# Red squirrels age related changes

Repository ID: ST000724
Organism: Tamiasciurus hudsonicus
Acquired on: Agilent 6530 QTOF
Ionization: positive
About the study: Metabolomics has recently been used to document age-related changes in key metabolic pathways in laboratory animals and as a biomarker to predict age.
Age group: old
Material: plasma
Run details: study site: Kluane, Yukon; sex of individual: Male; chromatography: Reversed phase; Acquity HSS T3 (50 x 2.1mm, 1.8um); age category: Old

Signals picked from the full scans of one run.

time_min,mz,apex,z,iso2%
25.35,214.988,2.9e3,-,-
25.35,539.409,2.8e3,1,-
25.36,145.955,1.7e4,-,-
25.36,99.969,1.4e4,-,-
25.36,819.613,5.8e3,-,-
25.36,771.609,5.8e3,-,-
25.36,671.575,5.6e3,1,24
25.36,695.574,4.8e3,1,-
25.36,685.555,4.6e3,1,-
25.36,901.723,4.4e3,1,-
25.36,933.721,4.1e3,1,-
25.36,923.765,3.8e3,1,-
25.36,905.755,3.8e3,1,-
25.36,133.930,3.4e3,-,-
25.36,917.717,3.3e3,1,-
25.36,853.718,2.9e3,1,-
25.37,140.995,1.2e4,-,-
25.37,142.990,4.9e3,-,-
25.37,783.579,4.6e3,-,-
25.37,728.557,3.9e3,1,-
25.38,603.299,4.0e3,1,-
25.39,785.589,3.6e3,-,-
25.39,402.767,3.5e3,2,-
25.39,392.780,1.1e4,2,-
25.39,401.768,4.9e3,2,-
25.39,807.574,3.6e3,-,-
25.41,799.084,3.8e3,1,-
25.41,802.088,3.3e3,-,-
25.41,802.605,3.1e3,-,-
25.42,434.773,5.3e3,1,-
25.42,808.089,3.6e3,-,-
25.42,819.598,3.4e3,-,-
25.42,433.771,3.1e3,-,-
25.43,399.296,1.0e4,2,-
25.43,831.586,7.6e3,2,-
25.43,399.793,4.4e3,2,-
25.44,805.095,4.3e3,2,-
25.44,447.280,3.4e3,-,-
25.44,841.077,3.3e3,2,-
25.45,447.285,3.4e3,2,-
25.45,435.274,2.8e3,2,-
25.45,506.361,1.2e4,-,-
25.45,796.611,9.8e3,-,-
25.45,843.586,6.7e3,2,-
25.45,363.184,5.0e3,-,-
25.46,437.785,1.2e4,2,-
25.46,840.582,4.3e3,-,-
25.46,852.572,3.1e3,2,-
25.47,847.094,4.6e3,1,-
25.48,816.589,8.4e3,1,-
25.50,639.496,1.0e4,1,13
25.50,896.564,3.0e3,1,38
25.51,752.558,1.6e4,1,18
25.51,774.562,6.5e3,1,28
25.53,821.610,3.7e3,-,-
25.53,810.084,3.6e3,-,-
25.54,846.595,1.3e4,1,24
25.54,736.543,9.3e3,1,22
25.54,761.608,3.3e3,-,-
25.55,400.777,1.0e4,2,-
25.55,708.511,7.3e3,1,18
25.55,770.604,1.7e4,1,-
25.55,842.581,3.8e3,-,-
25.56,792.587,8.4e3,1,-
25.56,782.583,5.1e3,-,-
25.57,778.573,4.0e3,1,-
25.58,823.075,3.1e3,-,-
25.58,98.962,3.1e3,-,-
25.59,750.542,9.2e3,1,-
25.59,761.595,2.9e3,-,-
25.60,419.785,1.3e4,2,-
25.60,633.310,5.6e3,1,-
25.60,520.377,3.1e3,1,-
25.60,783.575,3.1e3,-,-
25.60,828.586,2.9e3,-,-
25.60,795.606,1.2e4,-,-
25.60,127.957,9.0e3,-,-
25.60,880.558,4.4e3,1,51
25.60,138.972,3.6e3,-,-
25.61,159.983,5.6e3,-,-
25.61,603.302,2.8e3,1,-
25.61,941.543,2.8e3,1,44
25.62,101.965,5.7e3,-,-
25.62,405.787,3.7e3,-,-
25.62,155.003,3.5e3,-,-
25.62,844.605,3.0e3,1,-
25.63,173.962,6.7e3,-,-
25.63,174.958,6.5e3,-,-
25.63,862.622,4.8e3,-,-
25.63,905.753,4.5e3,1,-
25.63,176.953,4.1e3,-,-
25.63,730.572,3.9e3,1,-
25.63,909.547,3.5e3,-,-
25.63,884.592,3.3e3,-,-
25.63,907.768,3.1e3,1,-
25.63,589.482,2.9e3,-,-
25.64,695.574,8.1e3,1,20
25.64,685.552,7.9e3,1,-
25.64,116.986,7.0e3,-,-
25.64,671.574,6.9e3,1,24
25.64,169.984,5.9e3,-,-
25.64,877.723,5.8e3,-,-
25.64,933.719,5.7e3,1,41
25.64,901.726,5.7e3,1,50
25.64,853.722,5.3e3,1,28
25.64,782.570,4.9e3,-,-
25.64,917.719,4.2e3,1,-
25.64,892.554,3.9e3,1,61
25.64,851.700,3.2e3,1,-
25.64,919.730,3.1e3,1,-
25.64,923.763,3.0e3,1,-
25.64,902.562,2.8e3,-,-
25.65,369.352,7.4e3,1,-
25.65,182.970,5.6e3,-,-
25.65,167.011,5.4e3,-,-
25.66,417.787,6.1e3,2,-
25.66,605.317,4.5e3,1,-
25.66,426.778,3.7e3,2,-
25.66,823.090,3.7e3,-,-
25.66,110.009,2.9e3,-,-
25.67,868.559,4.7e3,1,50
25.69,776.563,5.1e3,1,-
25.69,872.571,4.3e3,1,-
25.70,785.653,1.6e4,-,-
25.70,754.575,1.2e4,1,21
25.70,435.285,5.5e3,-,-
25.70,506.362,1.9e4,1,-
25.70,339.183,9.0e3,1,-
25.71,817.575,7.6e3,-,-
25.73,816.575,9.2e3,2,-
25.73,799.599,7.9e3,2,-
25.73,815.582,3.4e3,2,-
25.74,809.088,6.2e3,-,-
25.75,818.074,4.5e3,-,-
25.75,792.622,5.9e3,-,-
25.75,421.772,4.4e3,2,-
25.76,341.179,3.8e3,1,-
25.76,818.587,3.7e3,-,-
25.77,405.790,6.5e3,2,-
25.77,746.572,6.4e3,1,13
25.77,415.777,2.8e3,2,-
25.78,414.785,9.3e3,2,-
25.79,435.786,3.3e3,2,-
25.79,778.568,3.0e3,2,-
25.80,752.557,1.3e4,1,-
25.80,861.616,4.0e3,-,-
25.81,384.766,3.7e3,2,-
25.81,890.546,3.2e3,-,-
25.82,619.295,1.2e4,1,15
25.82,811.094,1.1e4,-,-
25.83,425.311,5.5e3,2,-
25.83,878.581,3.7e3,1,-
25.84,929.544,4.0e3,1,-
25.85,822.626,6.7e3,-,-
25.85,870.564,3.8e3,-,-
25.85,689.523,3.4e3,-,-
25.85,761.635,4.3e3,-,-
25.85,505.425,3.8e3,-,-
25.85,783.608,2.8e3,-,-
25.87,786.605,1.2e4,-,-
25.87,868.560,6.8e3,1,-
25.88,186.982,1.5e4,-,-
25.89,824.610,2.8e3,-,-
25.90,820.620,7.6e3,1,-
25.90,782.587,5.9e3,1,52
25.90,813.628,4.3e3,-,-
25.90,800.618,3.2e3,-,-
25.90,832.637,3.0e3,-,-
25.91,831.694,4.2e3,-,-
25.91,780.568,3.1e3,1,-
25.92,685.556,9.0e3,1,-
25.92,798.634,8.6e3,1,-
25.92,826.630,4.3e3,1,-
25.92,645.311,3.1e3,1,-
25.92,791.604,2.9e3,-,-
25.93,145.955,1.8e4,-,-
25.93,795.631,1.0e4,-,-
25.93,760.606,7.5e3,-,-
25.93,113.976,4.3e3,-,-
25.93,899.717,3.1e3,-,-
25.94,818.624,3.6e3,-,-
25.94,899.707,3.0e3,-,-
25.94,305.019,2.9e3,-,-
25.95,610.542,3.8e3,1,-
25.96,99.969,1.5e4,-,-
25.96,575.504,3.7e3,1,-
25.97,98.962,3.2e3,-,-
26.00,910.546,3.1e3,-,-
26.00,426.793,1.4e4,2,-
26.00,894.575,6.7e3,1,54
26.00,904.595,3.4e3,-,-
26.00,955.566,3.3e3,1,47
26.02,967.724,6.0e3,-,-
26.03,860.617,7.5e3,1,31
26.03,776.611,4.6e3,-,-
26.03,925.731,3.4e3,1,-
26.04,839.636,9.0e3,1,-
26.04,173.962,7.4e3,-,-
26.04,746.603,2.8e3,1,-
26.05,968.745,4.7e3,-,-
26.06,761.587,3.4e3,1,35
26.07,140.995,1.3e4,-,-
26.07,169.984,6.5e3,-,-
26.07,757.566,4.3e3,-,-
26.08,853.725,1.7e4,1,22
26.08,799.665,1.6e4,1,19
26.08,905.754,8.5e3,-,-
26.08,821.644,6.9e3,-,-
26.08,758.571,4.6e3,-,-
26.08,773.634,3.1e3,1,-
26.09,798.636,7.1e3,-,-
26.09,852.712,6.8e3,-,-
26.09,142.990,5.5e3,-,-
26.11,822.642,7.3e3,1,-
26.11,808.601,5.0e3,1,-
26.11,214.988,3.1e3,-,-
26.11,844.626,2.8e3,1,-
26.12,647.329,3.5e3,1,-
26.14,806.647,8.1e3,1,-
26.14,931.749,3.8e3,-,-
26.15,851.711,1.1e4,-,-
26.15,906.756,5.3e3,-,-
26.15,782.575,3.3e3,-,-
26.15,933.764,3.2e3,-,-
26.16,893.728,8.2e3,1,-
26.16,937.750,4.5e3,-,-
26.16,780.585,4.4e3,-,-
26.17,701.553,1.0e4,1,24
26.18,877.729,1.1e4,-,-
26.19,864.660,5.2e3,-,-
26.19,938.754,3.2e3,-,-
26.19,865.676,3.1e3,-,-
26.20,594.584,1.6e4,1,11
26.20,576.573,9.6e3,1,13
26.20,951.733,6.5e3,1,-
26.20,787.611,6.3e3,-,-
26.20,667.662,2.9e3,1,-
26.20,636.558,1.8e4,1,12
26.20,664.591,6.1e3,-,-
26.20,619.532,5.2e3,1,-
26.21,329.242,4.0e3,2,-
26.22,601.521,1.4e4,1,-
26.22,650.571,2.9e3,1,-
26.22,583.326,2.8e3,-,-
26.23,569.370,1.1e4,1,16
26.23,947.716,3.4e3,-,-
26.24,772.619,1.2e4,1,-
26.24,770.608,6.6e3,-,-
26.24,771.596,5.0e3,-,-
26.24,895.733,3.1e3,-,-
26.25,878.730,7.4e3,-,-
26.25,906.760,4.3e3,-,-
26.25,623.319,3.5e3,-,-
26.25,691.536,3.4e3,-,-
26.25,205.988,3.1e3,-,-
26.25,800.665,5.5e3,-,-
26.25,811.616,4.1e3,-,-
26.27,840.651,1.2e4,1,-
26.27,653.481,6.8e3,1,22
26.27,862.629,4.4e3,-,-
26.27,813.677,3.9e3,-,-
26.27,863.666,3.3e3,1,-
26.27,791.560,3.3e3,1,-
26.28,730.577,7.9e3,1,20
26.28,101.965,6.4e3,-,-
26.28,832.662,5.8e3,1,-
26.28,176.953,5.5e3,-,-
26.28,943.738,4.5e3,-,-
26.28,752.561,2.8e3,1,-
26.29,824.622,9.5e3,1,25
26.30,155.003,3.9e3,-,-
26.31,922.768,3.9e3,-,-
26.32,933.743,3.2e3,-,-
26.32,910.553,2.9e3,-,-
26.33,933.752,3.4e3,-,-
26.34,931.719,7.1e3,1,-
26.34,923.767,6.4e3,-,-
26.34,669.560,5.1e3,-,-
26.34,185.988,3.2e3,-,-
26.34,944.743,2.9e3,-,-
26.35,637.488,6.5e3,1,20
26.35,737.571,4.4e3,-,-
26.35,825.655,3.6e3,-,-
26.35,719.559,3.0e3,1,-
26.36,369.352,1.6e4,1,-
26.36,627.537,3.6e3,1,-
26.37,671.575,1.8e4,1,21
26.37,907.761,6.3e3,1,37
26.37,690.610,3.6e3,-,-
26.37,926.791,3.4e3,-,-
26.38,696.579,1.3e4,1,-
26.38,910.781,4.1e3,-,-
26.38,885.553,3.7e3,-,-
26.38,689.572,3.6e3,-,-
26.40,927.744,1.3e4,1,-
26.40,138.972,4.1e3,-,-
26.40,892.739,3.1e3,-,-
26.41,898.761,7.5e3,-,-
26.41,717.547,4.0e3,1,-
26.41,911.780,2.9e3,-,-
26.42,876.735,3.2e3,-,-
26.42,889.713,3.0e3,1,-
26.42,865.714,2.9e3,1,-
26.42,943.744,2.8e3,-,-
26.46,909.551,4.9e3,-,-
26.47,605.316,4.8e3,1,-
26.48,862.627,4.5e3,1,51
26.48,824.647,3.8e3,-,-
26.48,883.746,2.8e3,-,-
26.49,882.593,7.0e3,1,35
26.49,406.797,3.9e3,-,-
26.50,413.312,1.4e4,2,-
26.50,867.619,4.0e3,-,-
26.50,825.640,3.4e3,-,-
26.50,715.542,2.8e3,1,-
26.50,732.592,1.5e4,1,17
26.50,868.610,2.8e3,-,-
26.51,754.575,6.4e3,1,20
26.52,782.581,3.2e3,1,-
26.52,591.499,3.1e3,1,-
26.53,497.282,3.1e3,-,-
26.55,909.566,5.1e3,-,-
26.55,925.799,5.0e3,-,-
26.55,969.741,2.8e3,-,-
26.56,182.970,6.1e3,-,-
26.57,922.753,3.2e3,-,-
26.57,889.710,3.1e3,1,-
26.57,475.311,3.0e3,1,-
26.59,141.959,1.3e4,-,-
26.60,790.639,1.7e4,1,16
26.60,812.618,1.2e4,-,-
26.61,436.305,3.1e3,-,-
26.62,908.610,9.6e3,-,-
26.62,832.649,3.0e3,2,-
26.63,426.320,1.6e4,2,-
26.63,435.308,4.9e3,2,-
26.63,887.599,2.8e3,-,-
26.64,909.601,8.0e3,-,-
26.64,910.592,3.9e3,-,-
26.65,691.532,5.2e3,1,-
26.66,894.707,4.5e3,-,-
26.68,852.691,3.3e3,-,-
26.68,185.988,3.0e3,-,-
26.68,775.616,2.8e3,-,-
26.69,828.698,5.3e3,-,-
26.70,667.531,4.8e3,-,-
26.70,851.709,2.8e3,-,-
26.70,917.718,6.5e3,-,-
26.70,854.725,3.9e3,-,-
26.70,733.553,3.3e3,1,-
26.72,828.680,7.6e3,-,-
26.72,994.778,3.5e3,1,-
26.72,305.020,2.9e3,-,-
26.73,662.606,5.9e3,1,21
26.73,943.742,3.0e3,1,-
26.73,789.634,2.9e3,-,-
26.74,640.622,6.1e3,-,-
26.74,918.724,4.5e3,-,-
26.74,829.673,4.0e3,1,26
26.74,737.569,3.4e3,1,28
26.75,820.668,2.8e3,-,-
26.75,899.727,8.5e3,-,-
26.76,810.605,3.4e3,-,-
26.76,911.781,3.1e3,-,-
26.77,897.770,1.8e4,-,-
26.77,749.551,1.0e4,1,23
26.77,926.793,4.0e3,-,-
26.78,797.652,5.9e3,1,-
26.79,612.556,3.5e3,1,-
26.80,577.521,5.9e3,1,-
26.80,894.737,4.9e3,-,-
26.80,880.744,4.8e3,-,-
26.80,579.449,3.3e3,1,-
26.80,640.608,3.0e3,-,-
26.80,970.783,1.1e4,-,-
26.80,840.651,3.8e3,-,-
26.80,910.557,2.9e3,-,-
26.81,900.730,5.6e3,-,-
26.81,923.741,4.2e3,-,-
26.81,947.712,2.9e3,-,-
26.81,993.761,2.9e3,-,-
26.82,838.634,1.0e4,1,-
26.82,818.670,7.3e3,-,-
26.84,630.581,3.9e3,1,-
26.85,971.784,7.3e3,-,-
26.85,893.728,6.8e3,-,-
26.85,992.763,3.4e3,-,-
26.85,824.657,3.7e3,1,-
26.86,908.750,3.0e3,-,-
26.88,972.784,3.1e3,-,-
26.89,914.780,2.8e3,-,-
26.90,759.575,4.8e3,-,-
26.90,666.633,3.7e3,-,-
26.90,158.999,3.2e3,-,-
26.90,721.576,1.6e4,1,15
26.90,159.982,6.3e3,-,-
26.90,870.747,3.6e3,-,-
26.90,854.709,3.4e3,-,-
26.91,921.741,7.0e3,-,-
26.91,667.528,5.4e3,1,-
